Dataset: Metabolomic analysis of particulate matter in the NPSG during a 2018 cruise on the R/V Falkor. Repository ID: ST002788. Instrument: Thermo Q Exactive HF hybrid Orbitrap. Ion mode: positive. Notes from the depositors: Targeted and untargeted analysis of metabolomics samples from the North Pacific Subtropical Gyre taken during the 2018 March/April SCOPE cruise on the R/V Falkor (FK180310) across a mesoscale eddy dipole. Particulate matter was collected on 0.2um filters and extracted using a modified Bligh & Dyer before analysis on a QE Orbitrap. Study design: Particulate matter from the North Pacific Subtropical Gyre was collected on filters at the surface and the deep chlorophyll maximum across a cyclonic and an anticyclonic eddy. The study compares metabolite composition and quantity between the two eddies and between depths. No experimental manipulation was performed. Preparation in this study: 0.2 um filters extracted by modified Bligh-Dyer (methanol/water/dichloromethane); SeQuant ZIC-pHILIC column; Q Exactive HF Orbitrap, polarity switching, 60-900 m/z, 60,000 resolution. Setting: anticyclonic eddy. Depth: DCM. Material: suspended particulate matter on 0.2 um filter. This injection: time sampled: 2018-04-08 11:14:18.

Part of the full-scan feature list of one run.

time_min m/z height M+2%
5.43 143.070 7.1e4 -
5.43 185.154 6.5e4 -
5.45 197.117 2.4e5 -
5.45 95.025 1.5e5 -
5.46 255.123 1.6e5 -
5.46 182.118 7.5e4 -
5.46 184.105 6.3e4 -
5.48 242.150 1.2e5 -
5.48 119.992 8.5e4 -
5.48 209.154 8.2e4 -
5.48 289.165 6.6e4 -
5.48 169.050 6.4e4 -
5.48 101.108 5.4e4 -
5.49 119.086 1.9e5 -
5.49 149.096 1.3e5 -
5.49 350.181 1.0e5 -
5.49 172.133 8.1e4 -
5.49 221.117 6.8e4 -
5.51 123.117 2.5e5 -
5.51 197.154 1.3e5 -
5.51 341.196 1.1e5 -
5.51 101.080 8.3e4 -
5.51 157.170 8.1e4 -
5.51 260.222 7.2e4 -
5.51 330.264 7.0e4 -
5.51 84.012 6.7e4 -
5.51 243.159 5.0e4 -
5.52 276.196 2.0e5 -
5.52 179.143 8.2e4 -
5.52 183.077 8.1e4 -
5.52 436.291 7.4e4 -
5.52 325.164 5.8e4 -
5.52 122.071 5.4e4 -
5.54 106.066 7.3e4 -
5.54 140.082 7.0e4 -
5.54 165.988 6.7e4 -
5.54 492.281 6.7e4 -
5.54 207.138 6.4e4 -
5.55 62.982 9.1e4 -
5.55 229.107 8.8e4 -
5.57 151.148 9.9e4 -
5.57 294.952 7.3e4 -
5.57 480.281 7.2e4 -
5.58 297.170 9.2e4 -
5.58 117.992 8.6e4 -
5.60 227.212 1.1e5 -
5.60 287.149 8.9e4 -
5.60 452.249 7.3e4 -
5.60 153.102 6.6e4 -
5.60 506.296 5.8e4 -
5.60 424.291 5.7e4 -
5.60 338.181 5.6e4 -
5.62 193.155 1.6e5 -
5.62 446.275 1.1e5 -
5.62 113.096 9.7e4 -
5.62 161.096 8.7e4 -
5.62 273.170 7.5e4 -
5.62 420.223 6.8e4 -
5.62 73.533 6.7e4 -
5.63 163.112 1.1e5 -
5.63 315.180 1.1e5 -
5.63 335.190 9.5e4 -
5.63 292.139 8.1e4 -
5.63 357.191 8.1e4 -
5.63 416.264 7.8e4 -
5.63 466.265 7.5e4 -
5.63 149.133 7.2e4 -
5.63 137.107 7.1e4 -
5.63 331.175 6.9e4 -
5.63 294.227 5.8e4 -
5.63 121.094 5.7e4 -
5.63 508.312 5.6e4 -
5.64 227.322 8.0e4 -
5.64 231.123 7.9e4 -
5.64 248.186 7.6e4 -
5.64 231.116 7.3e4 -
5.64 207.102 7.1e4 -
5.64 183.113 6.7e4 -
5.66 272.970 2.3e5 -
5.66 118.122 2.0e5 -
5.66 152.057 1.7e5 -
5.66 329.158 8.3e4 -
5.66 177.091 8.3e4 -
5.66 460.290 6.0e4 -
5.66 120.087 5.9e4 -
5.66 83.015 5.8e4 -
5.66 340.197 5.6e4 -
5.67 87.094 1.5e5 -
5.67 126.105 1.2e5 -
5.67 196.133 1.1e5 -
5.67 199.133 1.0e5 -
5.67 187.144 8.1e4 -
5.67 299.185 7.7e4 -
5.67 343.174 7.4e4 -
5.67 376.270 7.4e4 -
5.67 232.191 6.3e4 -
5.71 117.992 1.1e5 -
5.71 235.165 1.0e5 -
5.71 294.155 9.6e4 -
5.71 140.068 8.8e4 -
5.71 253.180 8.1e4 -
5.71 62.073 7.4e4 -
5.71 394.207 6.7e4 -
5.72 357.099 2.6e5 -
5.72 86.097 1.6e5 -
5.72 269.138 1.3e5 -
5.72 269.175 1.2e5 -
5.72 391.284 1.1e5 -
5.72 299.149 1.0e5 -
5.72 225.123 8.8e4 -
5.72 274.274 8.5e4 -
5.72 275.149 8.1e4 -
5.72 142.123 5.9e4 -
5.74 117.756 2.5e5 -
5.74 118.419 2.5e5 -
5.74 195.138 2.3e5 -
5.74 229.144 1.7e5 -
5.74 267.159 1.4e5 -
5.74 91.030 1.2e5 -
5.74 426.270 7.6e4 -
5.74 411.990 6.8e4 -
5.74 432.296 6.5e4 -
5.74 341.158 6.5e4 -
5.74 284.149 6.2e4 -
5.74 372.238 5.8e4 -
5.74 93.041 5.5e4 -
5.75 123.103 2.1e5 -
5.75 241.155 1.0e5 -
5.75 266.223 9.2e4 -
5.75 247.167 8.9e4 -
5.75 234.077 7.4e4 -
5.75 289.165 7.3e4 -
5.75 334.259 6.8e4 -
5.75 143.107 6.5e4 -
5.75 110.105 6.3e4 -
5.75 330.264 6.1e4 -
5.75 490.301 5.8e4 -
5.77 118.123 1.6e5 -
5.77 118.182 1.1e5 -
5.77 311.185 1.0e5 -
5.77 327.180 8.1e4 -
5.77 260.222 7.9e4 -
5.77 450.306 7.9e4 -
5.77 315.301 6.2e4 -
5.77 136.076 6.1e4 -
5.77 139.087 5.8e4 -
5.78 346.259 8.8e4 -
5.78 452.249 8.1e4 -
5.78 251.164 8.0e4 -
5.78 335.226 7.2e4 -
5.78 258.170 6.9e4 -
5.78 262.201 6.7e4 -
5.78 331.175 6.4e4 -
5.80 181.170 1.7e5 -
5.80 253.144 1.4e5 -
5.80 271.116 6.5e4 -
5.80 130.050 6.4e4 -
5.81 193.123 2.2e5 -
5.81 209.117 1.5e5 -
5.81 271.154 1.3e5 -
5.81 239.164 9.2e4 -
5.81 226.108 8.8e4 -
5.81 196.097 8.2e4 -
5.81 153.128 8.0e4 -
5.81 482.296 7.2e4 -
5.81 291.070 6.4e4 -
5.83 110.060 1.4e5 -
5.83 170.089 1.2e5 -
5.83 84.012 8.0e4 -
5.83 83.050 7.3e4 -
5.83 232.118 6.3e4 -
5.84 297.170 9.8e4 -
5.84 207.102 7.0e4 -
5.84 281.138 5.4e4 -
5.86 137.046 2.6e5 -
5.86 167.071 1.5e5 -
5.86 280.264 1.0e5 -
5.86 310.186 9.1e4 -
5.86 466.265 7.3e4 -
5.86 192.102 7.2e4 -
5.86 283.283 7.0e4 -
5.86 127.112 5.2e4 -
5.87 164.057 2.0e5 -
5.87 71.050 5.4e4 -
5.89 222.134 1.5e5 -
5.89 175.112 6.7e4 -
5.89 182.032 5.7e4 -
5.90 167.143 7.0e4 -
5.90 273.170 6.0e4 -
5.90 480.317 5.8e4 -
5.92 105.070 1.6e5 -
5.92 121.065 1.0e5 -
5.92 225.149 8.5e4 -
5.92 150.059 7.0e4 -
5.92 362.181 6.9e4 -
5.92 186.039 6.8e4 -
5.92 480.281 6.5e4 -
5.92 107.072 6.4e4 -
5.92 221.117 6.1e4 -
5.92 291.200 5.2e4 -
5.92 83.086 5.2e4 -
5.93 177.128 1.2e5 -
5.93 165.128 8.1e4 -
5.93 271.191 5.7e4 -
5.93 343.174 5.3e4 -
5.95 273.133 1.0e5 -
5.95 151.148 7.6e4 -
5.95 285.030 7.3e4 -
5.95 240.123 6.6e4 -
5.95 317.160 6.2e4 -
5.95 200.128 5.8e4 -
5.95 281.175 4.9e4 -
5.97 136.051 2.4e5 -
5.97 167.118 5.7e4 -
5.98 241.107 9.4e4 -
5.98 268.155 5.6e4 -
6.00 93.138 6.7e4 -
6.00 138.137 6.3e4 -
6.00 260.222 6.1e4 -
6.03 93.041 7.2e4 -
6.03 310.223 6.8e4 -
6.03 172.133 6.1e4 -
6.03 157.134 6.1e4 -
6.04 141.031 1.7e5 -
6.04 183.138 7.3e4 -
6.06 190.108 2.1e5 -
6.06 139.143 1.9e5 -
6.06 152.082 7.3e4 -
6.06 223.097 6.1e4 -
6.06 108.081 5.9e4 -
6.06 284.149 5.9e4 -
6.06 343.175 5.5e4 -
6.07 172.097 9.5e4 -
6.07 357.968 5.3e4 -
6.07 234.077 4.8e4 -
6.11 247.167 7.1e4 -
6.12 188.071 6.6e4 -
6.14 176.092 1.9e5 -
6.14 205.097 7.5e4 -
6.14 191.089 6.9e4 -
6.14 218.103 6.3e4 -
6.14 420.223 4.9e4 -
6.14 295.190 4.8e4 -
6.15 225.123 7.0e4 -
6.15 208.116 6.1e4 -
6.15 188.092 5.5e4 -
6.15 157.170 5.2e4 -
6.18 161.100 1.3e5 -
6.18 122.072 5.8e4 -
6.18 142.123 5.2e4 -
6.24 126.042 5.3e4 -
6.24 161.133 4.9e4 -
6.26 96.089 5.7e4 -
6.28 111.044 1.7e5 -
6.28 147.081 6.2e4 -
6.28 153.102 6.0e4 -
6.28 283.283 5.9e4 -
6.28 476.286 5.5e4 -
6.28 268.155 5.4e4 -
6.28 147.984 5.1e4 -
6.28 299.185 5.0e4 -
6.28 379.216 4.9e4 -
6.28 426.270 4.6e4 -
6.29 176.128 1.9e5 -
6.29 240.123 5.3e4 -
6.32 88.040 5.8e4 -
6.32 237.112 5.7e4 -
6.32 244.118 4.9e4 -
6.32 243.159 4.6e4 -
6.34 166.071 5.0e4 -
6.35 225.079 1.5e5 -
6.35 201.025 7.3e4 -
6.35 159.117 6.5e4 -
6.35 223.097 5.1e4 -
6.35 329.196 4.9e4 -
6.35 142.123 4.3e4 -
6.37 152.082 5.8e4 -
6.37 122.072 5.3e4 -
6.37 60.065 5.0e4 -
6.38 127.112 4.7e4 -
6.40 141.054 5.7e4 -
6.40 101.071 4.9e4 -
6.46 112.051 2.2e5 -
6.46 200.128 5.4e4 -
6.47 244.093 8.4e4 -
6.49 160.133 6.3e4 -
6.49 118.123 6.2e4 -
6.49 221.117 5.5e4 -
6.49 186.944 5.0e4 -
6.51 229.107 8.5e4 -
6.51 318.155 6.6e4 -
6.51 207.102 5.9e4 -
6.51 284.150 5.2e4 -
6.51 289.165 5.1e4 -
6.52 155.070 2.1e5 -
6.52 93.070 1.9e5 -
6.52 257.139 1.5e5 -
6.52 283.154 1.4e5 -
6.52 198.113 9.8e4 -
6.52 144.085 7.6e4 -
6.52 273.170 6.8e4 -
6.52 418.280 6.7e4 -
6.52 357.191 6.4e4 -
6.52 394.207 6.3e4 -
6.52 226.144 6.2e4 -
6.52 218.103 5.9e4 -
6.52 362.181 5.7e4 -
6.52 454.265 5.7e4 -
6.52 75.100 5.5e4 -
6.52 494.296 5.5e4 -
6.52 122.105 5.2e4 -
6.52 259.154 5.0e4 -
6.52 183.113 4.9e4 -
6.54 187.144 7.9e4 -
6.55 64.017 6.4e4 -
6.55 172.133 5.6e4 -
6.60 136.076 6.4e4 -
6.60 199.042 5.8e4 -
6.61 163.075 8.8e4 -
6.61 232.118 6.9e4 -
6.61 149.133 6.5e4 -
6.61 175.112 6.1e4 -
6.61 354.099 5.3e4 -
6.63 154.057 1.8e5 -
6.63 214.108 8.1e4 -
6.63 184.097 6.2e4 -
6.63 146.154 5.4e4 -
6.63 140.107 5.1e4 -
6.64 200.112 1.6e5 -
6.64 153.041 1.0e5 -
6.64 138.028 9.3e4 -
6.66 110.035 1.2e5 -
6.66 303.106 6.6e4 -
6.66 182.067 5.9e4 -
6.66 200.128 5.7e4 -
6.66 110.105 5.1e4 -
6.66 237.112 5.1e4 -
6.67 127.076 2.6e5 -
6.67 213.110 2.5e5 -
6.67 243.123 1.9e5 -
6.67 256.079 1.8e5 -
6.67 328.086 1.8e5 -
6.67 99.081 1.7e5 -
6.67 171.065 1.5e5 -
6.67 225.208 1.0e5 -
6.67 190.013 9.9e4 -
6.67 171.121 9.4e4 -
6.67 476.286 6.0e4 -
6.67 276.217 5.8e4 -
6.67 188.092 5.7e4 -
6.67 244.191 5.5e4 -
6.67 161.133 5.3e4 -
6.67 265.138 5.2e4 -
6.67 182.081 5.1e4 -
6.69 216.123 1.0e5 -
6.69 156.052 8.9e4 -
6.69 283.283 6.4e4 -
6.70 127.050 1.1e5 -
6.70 216.107 7.3e4 -
6.70 227.092 6.5e4 -
6.70 136.076 4.8e4 -
6.72 83.086 5.7e4 -
6.73 88.040 5.0e4 -
6.75 93.041 6.7e4 -
6.75 394.207 5.4e4 -
6.75 329.159 5.3e4 -
6.78 142.123 5.9e4 -
6.78 149.060 5.0e4 -
6.81 357.191 5.4e4 -
6.84 168.069 2.6e5 -
6.84 206.139 1.7e5 -
6.84 168.102 1.6e5 -
6.84 306.155 1.2e5 -
6.84 189.123 1.0e5 -
6.84 197.009 9.4e4 -
6.84 60.065 8.0e4 -
6.84 259.118 7.9e4 -
6.84 202.108 7.5e4 -
6.84 448.254 7.5e4 -
6.84 258.170 6.4e4 -
6.84 331.175 6.3e4 -
6.84 247.167 6.2e4 -
6.84 351.220 6.1e4 -
6.84 244.118 5.9e4 -
6.84 93.041 5.9e4 -
6.84 299.185 5.7e4 -
6.84 200.128 5.3e4 -
6.84 101.080 5.1e4 -
6.86 225.021 1.7e5 -
6.86 292.139 8.6e4 -
6.86 167.054 8.3e4 -
6.87 98.072 2.3e5 -
6.87 126.066 2.2e5 -
6.87 367.094 2.0e5 -
6.87 101.071 1.7e5 -
6.87 195.102 1.5e5 -
6.87 140.082 1.3e5 -
6.87 81.071 1.3e5 -
6.87 129.091 1.3e5 -
6.87 89.072 1.0e5 -
